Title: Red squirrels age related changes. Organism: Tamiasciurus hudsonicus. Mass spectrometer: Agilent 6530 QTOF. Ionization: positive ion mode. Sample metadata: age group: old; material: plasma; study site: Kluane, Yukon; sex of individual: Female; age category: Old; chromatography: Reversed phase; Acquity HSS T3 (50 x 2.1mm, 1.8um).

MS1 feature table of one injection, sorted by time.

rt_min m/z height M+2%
21.04 140.994 4.0e3 -
21.05 345.206 1.5e4 -
21.05 560.335 3.3e3 -
21.06 457.368 3.7e3 -
21.06 142.968 3.5e3 -
21.07 515.370 9.2e3 12
21.07 237.150 8.8e3 -
21.09 558.320 4.7e3 -
21.09 235.165 3.1e3 -
21.11 378.242 7.0e3 -
21.11 239.167 5.1e3 -
21.12 403.246 8.5e3 -
21.12 381.262 5.6e3 -
21.12 302.305 4.6e3 -
21.12 369.259 3.0e3 -
21.13 351.251 5.6e3 -
21.13 359.223 4.9e3 -
21.14 409.257 8.6e3 -
21.14 353.267 7.1e3 -
21.16 277.214 9.7e3 -
21.17 317.210 1.5e4 -
21.17 309.211 4.4e3 -
21.17 318.218 3.6e3 -
21.17 486.233 2.9e3 -
21.18 423.232 6.9e3 -
21.18 361.234 3.9e3 43
21.19 389.222 3.3e3 -
21.20 448.343 7.8e3 -
21.20 405.234 6.1e3 -
21.22 387.219 4.8e3 -
21.23 271.226 3.1e3 -
21.23 301.206 3.0e3 -
21.24 333.205 1.3e4 -
21.24 345.206 7.9e3 -
21.24 311.222 2.9e3 -
21.25 421.256 3.7e3 -
21.25 429.265 2.8e3 -
21.26 193.159 1.1e4 -
21.26 476.283 4.0e3 15
21.27 391.247 1.5e4 -
21.27 378.258 6.4e3 -
21.27 245.115 5.9e3 -
21.27 223.134 5.4e3 -
21.28 562.350 4.4e3 -
21.28 291.197 3.1e3 -
21.28 161.589 3.0e3 -
21.29 183.174 1.7e4 -
21.29 243.196 1.5e4 -
21.29 301.221 3.6e3 -
21.29 540.365 3.4e3 -
21.29 315.195 4.4e3 -
21.30 309.206 1.8e4 -
21.30 269.211 9.7e3 -
21.30 357.207 4.5e3 -
21.30 283.230 4.2e3 -
21.30 355.224 3.5e3 -
21.30 299.256 3.4e3 -
21.31 409.257 7.3e3 17
21.31 276.195 4.3e3 -
21.32 277.216 9.1e3 -
21.33 402.358 7.1e3 -
21.34 366.234 4.0e3 -
21.34 325.237 1.3e4 -
21.34 371.323 4.4e3 -
21.35 349.235 1.7e4 -
21.37 372.346 7.0e3 -
21.37 142.976 3.3e3 -
21.38 383.224 4.5e3 -
21.39 223.133 5.5e3 -
21.39 429.268 3.4e3 -
21.40 385.237 4.6e3 -
21.41 365.231 1.4e4 -
21.42 492.308 3.8e3 -
21.43 538.350 4.0e3 -
21.44 363.223 4.9e3 -
21.44 271.225 2.8e3 -
21.45 395.277 9.0e3 -
21.45 253.215 3.4e3 -
21.45 359.226 3.1e3 -
21.46 297.242 8.5e3 -
21.46 217.159 3.6e3 -
21.46 359.221 3.2e3 -
21.47 255.231 1.0e4 -
21.47 247.227 8.9e3 -
21.47 313.235 3.5e3 -
21.48 335.220 5.5e3 -
21.49 345.205 1.6e4 -
21.49 450.358 5.1e3 -
21.50 363.218 1.1e4 -
21.50 343.132 6.6e3 -
21.50 172.115 4.7e3 -
21.50 429.260 2.8e3 -
21.52 289.179 1.4e4 -
21.52 399.251 1.3e4 -
21.52 249.184 6.0e3 -
21.53 371.223 6.4e3 -
21.53 408.308 4.1e3 -
21.54 277.215 1.4e4 -
21.54 561.378 5.7e3 -
21.54 315.194 3.2e3 -
21.55 398.363 4.1e3 -
21.55 364.245 3.6e3 -
21.55 468.305 3.5e3 -
21.56 182.096 5.3e3 -
21.56 339.193 3.7e3 -
21.57 393.262 1.2e4 -
21.57 777.404 9.0e3 -
21.57 344.279 4.5e3 -
21.57 227.169 3.9e3 -
21.57 253.215 3.7e3 -
21.57 187.132 2.9e3 -
21.58 293.210 1.8e4 -
21.58 271.138 6.8e3 -
21.58 291.244 6.6e3 -
21.58 373.232 3.0e3 -
21.58 372.311 2.8e3 -
21.59 307.228 1.0e4 -
21.59 309.242 8.4e3 -
21.59 671.448 8.0e3 21
21.59 370.295 4.2e3 -
21.59 641.438 7.6e3 21
21.59 379.246 7.5e3 -
21.59 327.250 4.7e3 -
21.59 183.102 3.0e3 -
21.59 356.279 2.9e3 -
21.59 417.263 2.8e3 -
21.60 361.236 7.6e3 71
21.60 321.237 6.5e3 -
21.60 333.179 4.6e3 -
21.60 255.226 3.4e3 -
21.61 375.249 4.4e3 -
21.61 187.604 3.5e3 -
21.61 611.428 3.4e3 -
21.62 351.250 1.8e4 -
21.62 447.274 4.1e3 -
21.62 340.280 2.8e3 -
21.63 405.261 7.5e3 -
21.64 579.423 6.1e3 -
21.64 539.430 5.1e3 -
21.64 456.290 3.3e3 -
21.64 253.632 1.2e4 -
21.64 368.353 3.4e3 -
21.66 443.263 5.7e3 -
21.68 116.986 7.0e3 -
21.69 341.211 8.4e3 -
21.69 255.232 3.8e3 -
21.69 301.217 3.6e3 -
21.69 359.231 2.8e3 -
21.70 455.279 1.7e4 -
21.70 397.240 9.3e3 27
21.70 282.277 5.1e3 -
21.70 433.289 3.9e3 -
21.71 313.238 8.1e3 -
21.71 309.239 5.0e3 -
21.71 580.275 3.5e3 -
21.71 537.297 2.9e3 -
21.71 392.274 2.8e3 -
21.71 409.286 2.7e3 -
21.72 401.288 1.8e4 -
21.72 293.210 1.1e4 -
21.72 351.187 9.9e3 -
21.72 237.186 6.7e3 -
21.72 287.627 4.1e3 -
21.72 330.264 3.5e3 -
21.72 598.266 3.5e3 -
21.74 266.639 5.8e3 -
21.74 307.228 4.6e3 -
21.74 489.322 4.1e3 -
21.74 373.236 1.8e4 -
21.74 266.642 5.8e3 -
21.74 405.263 3.9e3 -
21.74 142.981 3.1e3 -
21.75 429.293 1.4e4 -
21.75 261.147 1.2e4 -
21.75 498.265 4.4e3 -
21.75 140.961 3.6e3 -
21.75 371.288 3.4e3 -
21.76 452.368 4.2e3 -
21.76 363.250 4.2e3 -
21.76 440.359 3.8e3 -
21.76 257.616 3.3e3 -
21.77 184.986 1.9e4 -
21.77 445.313 1.5e4 -
21.77 145.955 8.8e3 15
21.77 403.245 8.0e3 -
21.77 431.281 7.5e3 -
21.77 371.219 6.4e3 -
21.77 457.296 4.6e3 -
21.78 322.270 1.3e4 -
21.78 363.253 4.7e3 -
21.79 111.117 1.7e4 -
21.79 332.279 3.9e3 -
21.79 395.272 3.0e3 -
21.79 287.222 9.2e3 -
21.79 305.239 6.2e3 -
21.79 417.269 3.2e3 -
21.80 99.969 7.2e3 -
21.80 101.965 3.0e3 -
21.81 489.336 1.1e4 -
21.81 186.982 7.3e3 -
21.81 140.994 6.5e3 -
21.81 393.264 5.5e3 -
21.81 484.380 2.9e3 -
21.82 293.213 8.5e3 -
21.82 369.382 4.9e3 -
21.82 449.290 3.5e3 55
21.82 409.294 3.4e3 -
21.83 281.247 1.7e4 -
21.83 303.232 1.4e4 -
21.83 579.423 9.0e3 -
21.83 402.240 5.9e3 -
21.83 430.388 5.3e3 -
21.83 282.257 3.5e3 -
21.83 475.303 3.2e3 -
21.83 557.437 3.2e3 -
21.83 286.273 3.0e3 -
21.84 564.308 1.6e4 -
21.84 581.439 1.4e4 -
21.84 239.134 1.3e4 -
21.84 327.152 1.0e4 -
21.84 296.133 7.8e3 -
21.84 339.247 6.7e3 -
21.84 285.139 6.4e3 -
21.84 474.267 5.7e3 -
21.84 140.583 4.5e3 -
21.84 290.640 4.4e3 -
21.84 493.314 4.0e3 -
21.84 443.277 3.8e3 -
21.84 300.129 3.3e3 -
21.84 461.297 2.9e3 -
21.84 477.290 2.9e3 -
21.84 394.210 1.1e4 -
21.84 559.457 1.0e4 -
21.84 307.229 8.5e3 -
21.84 298.134 7.5e3 -
21.84 533.365 6.9e3 -
21.84 379.244 5.7e3 -
21.84 506.325 4.7e3 -
21.84 360.239 4.4e3 -
21.84 528.408 2.7e3 -
21.85 598.267 7.8e3 -
21.85 447.763 4.8e3 -
21.85 342.266 4.0e3 -
21.85 756.445 3.2e3 -
21.85 592.251 3.0e3 -
21.85 534.353 2.8e3 -
21.85 512.338 2.7e3 -
21.86 400.379 5.2e3 -
21.86 608.295 5.1e3 -
21.86 897.568 3.6e3 -
21.86 924.512 3.4e3 -
21.86 280.637 3.0e3 -
21.86 898.555 2.9e3 -
21.87 287.627 1.8e4 -
21.87 795.955 1.7e4 -
21.87 546.285 1.6e4 -
21.87 286.627 1.2e4 -
21.87 545.286 1.1e4 -
21.87 798.963 7.8e3 -
21.87 459.748 7.7e3 -
21.87 548.290 6.8e3 -
21.87 556.282 6.6e3 -
21.87 104.107 6.5e3 -
21.87 602.278 6.3e3 -
21.87 902.524 6.0e3 -
21.87 286.127 5.8e3 -
21.87 544.782 5.8e3 -
21.87 803.943 4.2e3 -
21.87 805.442 4.0e3 -
21.87 270.651 3.8e3 -
21.87 277.621 3.7e3 -
21.88 482.325 1.9e4 -
21.88 288.625 7.5e3 -
21.88 504.308 6.4e3 -
21.88 500.306 4.2e3 -
21.88 577.392 4.1e3 -
21.88 427.764 4.0e3 -
21.89 299.258 6.6e3 -
21.89 453.303 3.5e3 -
21.89 525.799 9.4e3 -
21.89 431.315 7.0e3 -
21.89 993.589 7.0e3 -
21.89 783.957 4.3e3 -
21.90 940.499 7.2e3 -
21.90 987.635 5.1e3 -
21.90 934.491 3.8e3 -
21.90 969.587 3.4e3 42
21.91 894.519 5.2e3 -
21.92 813.356 1.7e4 -
21.92 796.394 1.5e4 18
21.92 811.358 9.2e3 -
21.92 916.504 6.8e3 37
21.92 382.278 6.5e3 -
21.92 777.418 5.9e3 -
21.92 898.534 4.0e3 77
21.92 816.362 3.9e3 -
21.92 912.544 2.9e3 -
21.93 801.403 1.5e4 27
21.93 823.388 4.9e3 -
21.93 817.368 4.8e3 -
21.93 167.073 3.6e3 -
21.95 305.247 1.5e4 -
21.95 278.640 6.3e3 -
21.95 309.227 4.1e3 -
21.96 457.295 1.8e4 17
21.96 307.230 9.3e3 -
21.96 343.227 8.7e3 -
21.96 351.254 8.5e3 -
21.96 368.279 7.1e3 -
21.96 489.315 5.6e3 -
21.96 281.245 4.2e3 -
21.96 303.232 3.0e3 -
21.96 504.323 2.9e3 -
21.97 375.251 1.4e4 -
21.97 279.232 1.3e4 -
21.97 453.302 1.2e4 -
21.97 503.335 5.4e3 -
21.97 295.225 4.3e3 -
21.97 433.297 3.9e3 -
21.97 371.226 3.6e3 -
21.97 406.294 2.8e3 -
21.98 338.216 8.0e3 -
21.98 317.212 5.4e3 -
21.98 475.306 4.3e3 -
21.98 158.999 4.2e3 -
21.98 277.215 3.9e3 -
21.98 345.236 3.6e3 -
21.99 473.287 8.7e3 -
21.99 892.560 5.1e3 -
21.99 468.752 3.0e3 -
22.00 604.293 7.2e3 -
22.00 600.281 6.6e3 47
22.00 610.307 4.2e3 -
22.00 976.621 3.7e3 -
22.00 992.615 3.6e3 55
22.00 573.308 3.5e3 -
22.01 287.634 1.2e4 -
22.01 548.304 1.2e4 -
22.01 798.976 1.2e4 -
22.01 289.633 9.9e3 -
22.01 801.984 9.2e3 -
22.01 219.174 5.4e3 -
22.01 287.133 5.3e3 -
22.01 184.073 4.9e3 -
22.01 558.298 4.8e3 -
22.01 270.279 4.7e3 -
22.01 546.795 4.0e3 -
22.01 288.135 3.7e3 -
22.01 291.230 3.6e3 -
22.01 807.965 3.6e3 -
22.01 549.797 3.1e3 -
22.02 289.142 7.1e3 -
22.02 240.101 3.3e3 -
22.03 551.313 1.3e4 -
22.03 559.299 4.4e3 -
22.03 560.299 4.3e3 -
22.03 810.975 4.2e3 -
22.03 997.621 4.0e3 -
22.03 813.984 3.9e3 -
22.03 301.216 3.4e3 -
22.03 529.300 2.9e3 -
22.04 104.107 4.7e3 -
22.04 563.314 4.6e3 -
22.04 509.330 3.7e3 -
22.04 260.640 1.8e4 -
22.04 500.278 1.5e4 -
22.04 590.323 8.8e3 -
22.04 300.634 7.8e3 -
22.04 258.624 6.5e3 -
22.04 592.359 5.6e3 -
22.04 501.291 5.5e3 -
22.04 530.294 3.9e3 -
22.04 301.632 3.7e3 -
22.04 299.635 3.4e3 -
22.04 373.401 3.2e3 -
22.04 541.304 3.2e3 -
22.05 341.213 1.8e4 -
22.05 382.273 1.3e4 -
22.05 361.238 8.7e3 -
22.05 481.321 3.7e3 -
22.05 641.400 3.5e3 -
22.05 303.646 3.4e3 -
22.06 397.239 9.5e3 -
22.06 524.280 8.6e3 -
22.06 270.625 5.1e3 -
22.06 261.140 4.8e3 -
22.06 363.292 4.7e3 -
22.06 327.238 4.1e3 -
22.06 380.333 3.9e3 -
22.07 526.298 1.0e4 -
22.07 347.223 7.7e3 -
22.07 820.529 5.2e3 -
22.07 491.313 4.8e3 -
22.07 349.238 4.2e3 -
22.07 140.961 3.6e3 -
22.07 476.306 3.0e3 -
22.07 461.286 2.9e3 -
22.07 477.314 2.8e3 -
22.08 329.211 1.9e4 -
22.08 141.959 1.6e4 -
